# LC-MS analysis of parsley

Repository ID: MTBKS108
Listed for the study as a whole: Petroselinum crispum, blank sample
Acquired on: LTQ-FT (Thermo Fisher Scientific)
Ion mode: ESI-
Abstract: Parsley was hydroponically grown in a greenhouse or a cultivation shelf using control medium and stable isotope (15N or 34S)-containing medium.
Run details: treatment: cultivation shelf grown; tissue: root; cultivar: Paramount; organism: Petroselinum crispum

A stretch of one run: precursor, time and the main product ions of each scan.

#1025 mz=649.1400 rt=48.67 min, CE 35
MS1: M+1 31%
mass/charge  Relative
=========================
190.027      177
208.027      181
227.138      256
229.042      160
368.345      220
480.928      195
481.139      613
481.788      210
482.099      303
483.074      339
493.874      151
499.699      237
499.775      201
516.980      487
517.602      202
518.722      148
518.960      228
526.122      182
526.287      161
560.333      537
561.202      698
561.640      249
562.523      469
562.958      999
563.841      438
588.745      157
588.887      224
637.890      150

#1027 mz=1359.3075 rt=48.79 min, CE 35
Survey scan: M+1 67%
mass/charge  Relative
=========================
482.576      214
483.031      167
516.981      669
517.724      948
519.218      975
552.760      447
560.769      348
560.926      193
561.194      355
562.079      354
563.836      383
675.762      353
677.025      522
748.646      563
750.214      632
750.719      168
857.587      179
961.885      165
962.260      784
964.224      165
964.843      999
967.427      744
1049.337     174
1064.078     227
1120.624     634
1124.138     599
1126.219     219
1350.256     169

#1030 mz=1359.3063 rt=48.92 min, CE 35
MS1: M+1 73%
mass/charge  Relative
=========================
481.139      518
481.785      322
483.075      420
495.812      205
502.493      256
516.977      466
517.356      178
517.724      790
518.586      158
519.217      999
552.752      565
560.326      465
561.203      421
562.223      209
562.957      915
563.840      568
614.163      744
614.744      899
677.028      670
690.168      161
708.427      186
750.207      669
751.790      477
843.116      317
967.421      526
1017.987     180
1120.635     265
1122.375     383

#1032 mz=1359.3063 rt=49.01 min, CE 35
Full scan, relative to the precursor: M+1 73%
mass/charge  Relative
=========================
368.380      178
394.818      296
509.609      193
517.481      174
517.722      951
519.216      846
552.736      597
560.330      760
560.464      215
573.378      181
614.746      884
615.797      343
677.036      422
699.409      167
700.065      165
702.461      262
748.650      650
750.216      999
789.097      182
789.620      392
838.364      181
839.179      469
943.181      211
962.265      539
967.425      431
1122.371     583
1289.022     249
1289.447     212

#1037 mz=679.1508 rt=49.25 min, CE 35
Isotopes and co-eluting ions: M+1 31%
mass/charge  Relative
=========================
260.111      169
266.086      161
300.710      141
327.344      140
362.878      158
363.115      136
450.512      363
481.984      144
482.198      153
516.239      225
517.724      648
517.971      173
518.088      168
518.477      271
518.958      177
519.218      999
519.964      260
520.214      369
520.720      295
560.327      563
562.078      196
562.250      196
584.166      216
588.549      167
613.522      170
613.701      360
614.748      851
675.767      372

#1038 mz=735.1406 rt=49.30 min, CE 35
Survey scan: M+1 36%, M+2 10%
mass/charge  Relative
=========================
587.144      29
605.154      11
647.162      999
648.166      466
649.171      114
650.173      11
691.156      11

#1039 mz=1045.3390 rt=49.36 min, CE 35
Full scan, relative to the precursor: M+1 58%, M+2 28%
mass/charge  Relative
=========================
325.146      326
424.981      203
480.497      218
482.105      373
516.979      663
517.722      828
519.217      988
533.019      227
541.823      184
560.764      338
561.638      260
562.959      659
563.842      791
569.864      189
606.151      225
612.651      643
614.161      602
614.737      197
674.488      307
675.756      515
677.029      736
747.086      395
783.222      306
789.618      462
794.038      267
843.115      999
962.255      316
967.424      406

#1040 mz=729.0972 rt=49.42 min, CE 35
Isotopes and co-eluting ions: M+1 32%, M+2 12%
mass/charge  Relative
=========================
251.257      285
278.118      286
296.712      252
329.970      250
330.063      302
356.750      297
358.908      257
394.832      397
404.413      246
448.821      285
479.856      284
484.819      276
502.502      399
516.731      274
516.979      999
518.843      301
554.001      252
560.327      785
560.463      249
563.850      594
573.023      276
613.698      441
614.180      618
614.745      798
617.465      281
649.385      274
673.230      450
677.032      687

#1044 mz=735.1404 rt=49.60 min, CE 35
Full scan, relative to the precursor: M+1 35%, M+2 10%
mass/charge  Relative
=========================
263.206      263
325.135      441
327.744      241
375.704      401
394.997      248
410.124      215
481.032      231
481.238      286
481.891      231
482.106      273
483.078      368
483.728      481
493.843      240
516.979      785
517.724      999
519.217      347
519.591      247
560.334      538
562.510      314
563.843      537
608.520      211
613.709      444
614.140      642
614.749      793
614.944      251
675.756      538
677.020      527
687.498      215

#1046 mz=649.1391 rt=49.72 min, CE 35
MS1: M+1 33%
mass/charge  Relative
=========================
479.849      73
481.139      104
483.076      92
483.732      91
502.483      76
513.861      54
516.232      59
516.977      171
517.479      52
517.723      215
519.217      206
520.717      75
526.089      56
560.327      139
561.201      102
562.076      167
563.837      98
589.147      579
601.683      64
605.152      418
606.159      99
607.158      999
608.157      63
612.653      146
613.694      47
614.151      142
614.746      209
615.805      93

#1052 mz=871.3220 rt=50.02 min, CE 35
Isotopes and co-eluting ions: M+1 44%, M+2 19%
mass/charge  Relative
=========================
272.088      264
306.077      809
458.861      85
479.853      142
482.427      126
483.729      137
517.721      291
519.215      308
560.322      175
563.842      159
563.986      72
564.239      981
565.245      98
579.913      75
597.212      138
598.227      999
612.654      246
614.148      176
614.749      257
675.768      123
741.260      152
742.282      889
747.860      96
750.215      248
839.175      159
843.116      324
852.343      86
853.317      224

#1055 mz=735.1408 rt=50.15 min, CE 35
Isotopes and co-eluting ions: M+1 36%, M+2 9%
mass/charge  Relative
=========================
233.987      290
269.047      345
280.777      198
325.122      244
325.144      211
407.306      199
480.170      319
480.488      235
483.073      358
498.513      238
499.837      222
502.472      305
516.981      219
517.721      755
519.217      953
519.953      261
520.722      372
552.721      531
561.203      343
561.642      376
562.515      296
562.958      999
563.842      501
564.017      198
594.956      366
614.140      712
614.746      946
677.034      641

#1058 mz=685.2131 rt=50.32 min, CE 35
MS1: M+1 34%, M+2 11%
mass/charge  Relative
=========================
253.103      158
274.261      190
325.133      225
355.773      165
388.735      171
414.359      224
480.944      160
481.136      529
481.570      171
516.740      232
516.978      837
517.599      186
518.469      442
518.595      149
518.843      520
521.055      190
521.137      148
523.327      978
560.768      391
560.843      147
562.961      662
567.947      212
610.578      575
614.748      999
626.967      145
652.955      186

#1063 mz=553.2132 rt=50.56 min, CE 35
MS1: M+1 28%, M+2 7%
mass/charge  Relative
=========================
142.977      168
163.862      141
163.877      190
179.200      287
303.213      168
303.268      225
306.924      161
341.061      141
425.193      330
427.962      171
450.340      149
450.457      161
479.851      302
482.101      395
483.078      352
509.226      430
517.846      163
517.949      180
518.092      234
518.462      349
518.845      296
519.002      158
519.218      999
519.542      207
526.781      144
544.804      198
545.039      170
546.479      148

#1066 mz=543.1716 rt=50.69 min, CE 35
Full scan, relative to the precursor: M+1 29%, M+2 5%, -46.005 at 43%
mass/charge  Relative
=========================
138.862      233
138.873      222
170.064      277
183.095      278
247.267      220
257.718      328
263.226      513
279.052      225
279.076      311
324.670      316
450.512      703
450.742      258
450.786      334
451.071      232
491.575      514
513.229      224
517.464      265
517.724      999
518.455      240
518.511      243
519.336      506
520.082      522
528.255      251
528.606      319

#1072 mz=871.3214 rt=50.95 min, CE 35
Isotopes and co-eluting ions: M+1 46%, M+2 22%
mass/charge  Relative
=========================
244.862      182
274.018      209
424.506      182
456.226      185
481.141      275
481.461      257
481.884      185
514.306      177
517.721      999
519.215      707
519.590      278
519.815      191
520.097      249
562.076      935
562.949      452
563.839      569
565.668      191
598.019      191
610.570      564
614.748      948
675.762      642
714.953      173
747.100      560
750.220      691
789.632      370
809.930      199
846.080      380
869.045      177

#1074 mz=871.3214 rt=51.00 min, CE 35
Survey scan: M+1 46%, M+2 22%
mass/charge  Relative
=========================
254.078      84
272.089      191
273.093      22
288.066      34
291.142      99
292.145      23
306.077      598
307.080      71
308.071      17
435.196      11
519.216      10
546.228      32
547.229      13
564.237      999
565.241      386
566.240      117
567.241      11
598.226      50
599.229      21
742.280      167
743.281      85
744.281      47
745.282      11
853.309      32
854.313      11
871.324      28

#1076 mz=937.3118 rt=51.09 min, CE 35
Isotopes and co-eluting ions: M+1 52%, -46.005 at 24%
mass/charge  Relative
=========================
325.156      296
368.376      133
395.100      152
471.820      232
496.779      203
502.512      265
502.599      149
517.591      134
517.723      993
519.216      981
519.345      149
559.453      300
560.769      240
560.928      168
561.198      565
590.843      196
610.582      442
614.174      449
614.751      616
615.874      140
654.746      170
675.767      324
691.065      133
751.774      172
760.466      151
839.523      133
843.110      999
847.089      396

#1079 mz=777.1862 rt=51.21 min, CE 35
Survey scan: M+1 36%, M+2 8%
mass/charge  Relative
=========================
327.312      155
371.910      160
394.926      148
407.011      178
479.854      308
481.133      457
482.018      155
517.721      878
518.844      466
519.216      496
535.222      205
553.474      158
560.325      451
561.203      370
562.524      175
562.958      716
607.373      148
610.572      463
612.655      259
613.690      276
615.804      256
666.807      167
667.132      147
677.037      557
690.207      163
690.295      169
705.271      652
733.206      999

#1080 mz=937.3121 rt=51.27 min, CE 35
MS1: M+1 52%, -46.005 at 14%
mass/charge  Relative
=========================
325.114      198
325.159      290
394.832      208
479.853      278
481.028      163
481.137      512
502.751      193
516.978      566
517.723      820
518.838      238
519.217      999
519.587      338
519.973      196
520.033      178
520.546      158
552.358      156
560.330      399
561.201      376
563.837      409
612.723      155
614.186      527
614.467      160
614.745      784
748.649      439
789.652      448
846.095      381
847.078      456
896.489      150

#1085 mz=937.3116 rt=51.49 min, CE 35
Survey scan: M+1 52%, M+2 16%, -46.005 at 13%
mass/charge  Relative
=========================
277.077      140
396.954      85
417.419      93
450.512      178
479.853      173
502.152      112
502.522      168
517.724      492
518.092      118
519.217      524
520.565      85
520.718      170
535.187      108
535.454      94
544.164      88
546.961      90
560.328      269
562.963      155
563.840      271
589.266      165
610.573      235
614.192      310
614.748      357
741.203      999
742.163      100
748.660      354
911.310      90
911.541      88

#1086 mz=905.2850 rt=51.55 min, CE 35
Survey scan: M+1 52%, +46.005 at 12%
mass/charge  Relative
=========================
327.124      15
339.124      11
517.135      68
519.215      14
547.146      44
875.278      999
876.280      114
887.279      75

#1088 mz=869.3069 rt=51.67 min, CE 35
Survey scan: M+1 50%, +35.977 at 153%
mass/charge  Relative
=========================
301.219      54
306.077      320
325.152      81
395.457      52
483.727      115
499.976      53
500.092      52
500.514      68
517.096      54
519.218      284
560.327      164
560.609      54
561.206      193
562.083      68
562.959      134
563.552      63
563.836      118
564.241      345
596.212      999
612.654      245
614.169      167
614.748      109
677.027      149
740.266      371
746.701      59
747.100      174
769.590      57
780.961      81

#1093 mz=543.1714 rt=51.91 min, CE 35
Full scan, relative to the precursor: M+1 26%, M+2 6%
mass/charge  Relative
=========================
137.888      142
195.931      164
202.052      173
232.997      206
233.009      156
241.788      143
250.986      316
418.889      149
418.983      149
421.875      271
436.236      161
449.013      230
453.868      161
465.549      222
481.138      474
481.463      154
482.000      145
482.107      531
508.936      222
515.485      368
517.466      194
517.526      160
517.721      877
517.797      173
518.611      143
518.767      146
518.840      559
519.218      999

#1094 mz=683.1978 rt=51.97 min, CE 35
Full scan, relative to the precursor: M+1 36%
mass/charge  Relative
=========================
224.993      192
238.727      163
238.753      234
321.340      147
325.145      369
328.154      341
345.002      152
480.937      167
516.981      451
560.027      183
560.157      181
560.329      165
561.058      146
561.638      362
562.078      603
562.958      444
563.841      517
564.297      162
577.630      151
610.569      419
610.686      148
612.654      999
614.322      194
614.746      905
615.796      489
615.882      145
643.218      247
673.226      506

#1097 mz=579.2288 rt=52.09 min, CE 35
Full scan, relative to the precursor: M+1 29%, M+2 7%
mass/charge  Relative
=========================
257.086      25
288.901      26
325.151      31
370.652      31
379.956      35
448.267      36
455.672      35
478.676      26
480.175      35
483.737      60
502.494      47
515.875      31
516.232      29
516.362      39
516.453      30
516.979      50
519.218      145
519.969      25
520.718      32
520.969      39
532.841      25
533.298      670
535.241      999
560.327      86
562.079      132
562.679      31
562.959      116
563.836      75

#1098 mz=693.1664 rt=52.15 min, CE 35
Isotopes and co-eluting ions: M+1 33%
mass/charge  Relative
=========================
290.927      333
309.370      306
419.853      234
479.852      367
480.819      252
497.359      189
516.975      575
517.354      229
517.612      217
517.721      945
517.972      297
518.844      333
519.105      256
519.217      999
520.219      409
549.847      163
561.121      166
561.199      252
561.637      275
561.943      239
562.078      873
563.841      573
605.070      171
612.651      737
614.746      955
621.059      217
638.030      187
638.265      241

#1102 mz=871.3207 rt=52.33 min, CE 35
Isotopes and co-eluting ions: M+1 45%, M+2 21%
mass/charge  Relative
=========================
292.033      102
306.078      295
378.335      121
389.682      133
481.139      206
492.480      142
499.807      104
502.492      208
518.465      140
519.218      331
519.588      199
561.637      102
562.084      339
562.957      507
564.240      999
595.086      161
598.226      275
612.651      441
614.745      436
614.984      118
615.792      163
742.288      275
747.097      409
748.649      102
749.566      98
749.931      148
846.075      199
847.065      203

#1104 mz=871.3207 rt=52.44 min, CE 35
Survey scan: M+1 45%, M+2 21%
mass/charge  Relative
=========================
272.089      225
306.078      528
325.145      163
449.381      178
450.506      165
483.723      245
517.353      176
518.467      190
519.218      534
519.591      190
560.760      180
562.080      407
562.959      406
564.238      691
565.241      999
566.240      509
599.233      367
600.230      440
610.570      260
613.690      171
614.753      384
671.970      215
673.225      227
675.760      261
743.283      477
744.283      450
747.096      419
855.322      225

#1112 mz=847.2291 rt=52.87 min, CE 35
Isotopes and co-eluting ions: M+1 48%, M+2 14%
mass/charge  Relative
=========================
325.137      264
442.772      215
450.512      255
465.332      274
482.428      228
483.187      228
483.390      213
483.442      212
494.230      236
516.822      215
516.980      820
517.349      222
517.476      277
519.217      999
519.591      402
519.967      336
562.518      389
562.721      245
562.956      854
563.839      440
610.576      397
613.698      492
614.156      501
614.746      914
677.020      412
748.639      434
803.243      999
845.109      341

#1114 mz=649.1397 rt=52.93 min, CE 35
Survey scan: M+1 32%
mass/charge  Relative
=========================
193.110      195
259.013      207
301.143      192
325.143      468
424.949      229
425.184      391
473.277      999
480.813      206
480.929      239
502.488      493
504.584      179
516.790      189
516.979      592
519.217      751
535.269      202
561.203      897
562.080      926
562.523      207
562.962      665
602.603      309
610.575      497
613.987      186
614.749      983
614.848      207
614.909      259
615.542      177
615.798      306
633.577      343

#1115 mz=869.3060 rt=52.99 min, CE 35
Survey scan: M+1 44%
mass/charge  Relative
=========================
272.089      178
306.077      288
448.544      45
449.390      58
450.514      70
483.730      69
518.841      54
519.215      163
521.854      59
521.986      51
560.768      59
562.078      140
562.223      999
562.950      84
563.840      135
564.235      78
567.607      45
596.211      646
610.573      91
615.793      80
673.224      126
673.375      42
677.032      54
677.164      46
740.265      372
745.549      68
747.892      42
851.296      80

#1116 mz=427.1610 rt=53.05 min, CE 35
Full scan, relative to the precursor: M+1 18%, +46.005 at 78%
mass/charge  Relative
=========================
184.086      732
285.047      721
289.994      713
309.774      957
330.254      796
336.906      996
362.320      999

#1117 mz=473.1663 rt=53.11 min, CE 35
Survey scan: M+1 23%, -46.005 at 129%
mass/charge  Relative
=========================
128.152      284
172.950      309
205.761      304
206.107      415
223.940      422
223.989      317
232.950      511
232.965      317
276.928      596
278.746      392
287.799      384
287.873      423
287.905      360
288.999      308
289.063      305
310.288      310
339.389      295
343.159      999
343.255      289
358.203      616
367.048      592
368.445      308
398.843      287
429.286      326
450.514      718
465.827      304
466.066      409
466.124      290

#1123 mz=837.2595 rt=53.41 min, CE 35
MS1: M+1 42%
mass/charge  Relative
=========================
242.107      27
311.078      720
327.124      44
463.126      163
478.246      22
480.497      32
481.139      24
482.432      35
495.166      165
511.163      120
516.978      30
517.592      21
519.216      78
519.587      27
520.971      23
521.099      23
525.177      999
560.329      61
562.081      41
562.957      83
614.744      61
639.211      251
669.218      72
671.971      36
687.232      168
747.093      63
789.648      29
807.253      803

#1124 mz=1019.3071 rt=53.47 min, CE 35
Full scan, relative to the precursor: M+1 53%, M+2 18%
mass/charge  Relative
=========================
344.341      156
451.074      174
479.850      325
480.582      174
480.808      184
516.978      676
517.946      177
518.097      374
519.217      835
520.219      180
520.340      213
526.015      168
560.329      655
561.643      271
590.453      189
590.700      189
613.704      163
614.164      699
614.742      999
744.989      193
745.558      292
747.094      252
748.659      608
842.734      177
846.087      390
962.267      490
964.834      428
967.446      640

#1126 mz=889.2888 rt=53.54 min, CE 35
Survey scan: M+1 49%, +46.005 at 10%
mass/charge  Relative
=========================
304.061      37
306.076      80
325.109      46
327.124      104
337.094      222
339.089      32
339.124      106
355.118      33
357.099      42
481.137      42
501.142      80
513.144      64
516.981      51
519.216      68
531.152      278
562.080      35
562.956      52
582.249      42
671.962      33
693.219      81
695.236      999
735.237      58
747.097      41
747.229      36
748.641      46
839.176      37
843.109      78
859.284      459

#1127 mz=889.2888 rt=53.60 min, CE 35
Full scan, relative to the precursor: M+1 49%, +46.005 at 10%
mass/charge  Relative
=========================
306.076      99
325.105      50
325.154      40
327.125      90
337.094      188
339.124      108
501.141      87
513.140      66
516.983      65
518.844      40
519.218      88
531.152      297
562.084      68
562.957      57
584.264      46
610.576      39
614.167      40
693.219      112
695.235      999
696.240      163
735.228      84
747.230      45
748.646      75
841.143      40
847.082      58
859.285      468
860.291      116
871.286      581

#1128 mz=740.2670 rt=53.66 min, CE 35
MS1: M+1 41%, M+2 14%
mass/charge  Relative
=========================
201.155      118
254.078      182
267.056      121
272.090      212
306.077      999
348.892      108
412.131      125
471.410      102
482.748      133
483.728      274
502.508      182
516.978      428
517.473      116
518.099      107
518.462      165
519.218      261
551.245      102
561.204      332
562.079      499
562.957      439
563.846      332
564.236      228
608.528      143
612.654      121
614.752      362
640.263      142
671.975      180
696.326      214

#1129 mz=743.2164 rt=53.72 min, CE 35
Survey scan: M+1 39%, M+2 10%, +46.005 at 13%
mass/charge  Relative
=========================
218.109      81
220.017      65
295.365      69
325.150      127
341.839      84
371.864      76
389.710      64
436.737      107
470.792      75
516.975      174
519.215      307
519.335      67
520.219      169
520.723      149
545.130      999
560.180      76
560.326      132
561.642      67
562.081      182
562.750      89
562.959      198
563.146      82
602.271      84
602.566      85
614.759      124
673.221      151
677.032      222
699.233      242

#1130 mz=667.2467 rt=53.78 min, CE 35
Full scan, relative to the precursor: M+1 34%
mass/charge  Relative
=========================
268.731      297
269.729      255
299.972      270
300.030      274
415.126      739
436.105      183
479.691      220
479.851      387
480.403      333
480.712      220
502.539      225
517.352      415
519.216      728
519.594      322
520.838      238
520.979      262
527.283      254
527.365      190
560.326      736
562.077      339
562.225      272
562.317      199
563.030      191
613.686      217
614.145      385
614.218      316
614.750      999
615.803      606

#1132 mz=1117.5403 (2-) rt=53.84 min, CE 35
mass/charge  Relative
=========================
394.834      297
517.471      208
517.971      447
518.465      316
519.218      692
520.343      371
520.715      229
559.886      203
560.323      732
560.771      253
614.160      267
615.797      349
671.974      485
675.763      488
677.032      411
718.379      224
746.915      259
747.091      314
846.091      626
955.495      492
959.687      794
962.252      999
964.838      489
967.434      332
1122.365     336
1125.882     498
1127.652     594
1881.576     274

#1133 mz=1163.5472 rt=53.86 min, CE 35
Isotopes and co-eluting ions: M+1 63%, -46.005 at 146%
mass/charge  Relative
=========================
425.187      292
450.513      642
510.500      429
517.966      532
518.098      356
520.340      709
520.720      332
520.968      358
554.045      305
560.330      521
560.767      561
561.063      261
562.075      585
610.571      669
614.160      859
614.659      260
671.969      381
673.227      939
677.033      771
695.248      272
959.706      726
971.006      294
971.444      275
1054.128     325
1097.284     348
1105.450     549
1124.138     950
1127.668     999

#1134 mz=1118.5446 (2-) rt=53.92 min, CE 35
mass/charge  Relative
=========================
453.337      25
454.340      11
455.354      14
523.379      406
524.382      156
525.386      27
569.384      22
595.363      67
596.368      23
613.375      45
614.379      19
731.437      46
732.441      20
757.416      36
758.423      12
775.428      15
793.438      14
893.491      21
937.479      72
938.481      35
955.490      999
956.492      488
957.494      131
958.501      13
1118.544     36
1120.543     27

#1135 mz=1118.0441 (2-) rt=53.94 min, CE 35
mass/charge  Relative
=========================
453.336      18
454.337      17
523.379      241
524.382      225
525.385      27
562.956      30
595.360      47
596.369      48
614.383      19
673.226      19
731.439      22
732.446      23
757.415      22
758.425      23
937.479      38
938.480      58
939.483      15
955.488      594
956.491      999
957.492      228
959.698      18
962.253      23
967.442      19
1099.521     17
1100.526     15
1124.137     16
1127.658     14
1682.172     28

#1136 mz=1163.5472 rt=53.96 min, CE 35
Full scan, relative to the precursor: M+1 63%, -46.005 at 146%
mass/charge  Relative
=========================
325.147      345
455.168      279
483.078      272
517.723      475
517.972      309
518.088      240
518.828      285
520.719      471
562.083      510
562.958      999
610.571      351
614.158      630
614.746      792
672.967      249
673.230      575
674.495      361
677.026      385
748.649      601
750.213      626
789.631      494
839.184      336
846.078      319
958.965      257
959.705      554
962.291      391
964.834      342
966.149      367
1105.447     352

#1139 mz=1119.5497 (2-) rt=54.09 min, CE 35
mass/charge  Relative
=========================
368.503      150
480.179      88
480.496      230
483.725      141
518.847      82
518.968      125
523.378      171
524.382      324
560.327      181
561.088      81
561.199      327
562.952      193
614.750      414
739.613      103
843.110      419
956.518      182
957.145      123
957.499      999
959.692      110
962.270      178
964.839      293
1105.468     143
1124.142     156
1125.874     180
1127.655     187
1354.041     158
1605.319     93
1690.157     150

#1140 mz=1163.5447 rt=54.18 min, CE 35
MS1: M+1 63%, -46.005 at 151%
mass/charge  Relative
=========================
341.210      238
456.501      217
480.792      250
483.081      431
502.511      380
516.849      187
516.977      185
517.724      879
520.343      357
520.972      178
561.193      584
562.088      225
562.540      233
614.743      801
615.801      501
673.228      711
674.500      511
748.653      594
790.852      184
840.148      232
928.452      321
959.686      347
962.032      170
962.256      772
964.850      999
967.444      759
1021.222     261
1124.127     586

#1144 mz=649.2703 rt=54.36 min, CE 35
mass/charge  Relative
=========================
230.971      58
345.374      70
450.505      127
480.494      68
480.709      75
502.518      123
516.724      73
517.355      98
517.607      62
517.722      273
520.225      88
520.340      75
520.476      119
520.719      166
552.465      64
560.759      126
561.198      212
561.643      57
561.881      60
561.987      67
562.076      92
562.684      63
562.883      77
562.956      371
604.862      59
605.039      70
605.282      999
614.743      310

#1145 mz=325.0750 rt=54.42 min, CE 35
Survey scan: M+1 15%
mass/charge  Relative
=========================
76.979       43
81.935       40
85.933       31
90.981       35
90.984       30
110.951      34
110.957      46
117.031      28
119.025      32
121.083      30
121.095      31
123.060      43
123.079      42
139.079      35
145.175      27
162.978      32
162.986      32
163.007      999
166.813      39
166.834      28
166.840      33
168.052      56
168.058      27
188.940      42
238.289      40
258.748      32
258.823      28

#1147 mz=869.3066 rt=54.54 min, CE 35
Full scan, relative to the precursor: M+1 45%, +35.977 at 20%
mass/charge  Relative
=========================
254.079      74
272.089      196
287.759      72
291.143      269
304.061      455
306.079      96
323.115      111
425.201      100
455.696      75
516.232      106
516.735      86
520.343      81
520.469      119
520.966      70
562.078      71
562.220      70
562.955      306
563.837      155
564.238      312
596.211      999
671.979      85
673.225      129
740.267      540
748.650      194
750.987      75
789.641      97
843.111      172
851.284      121
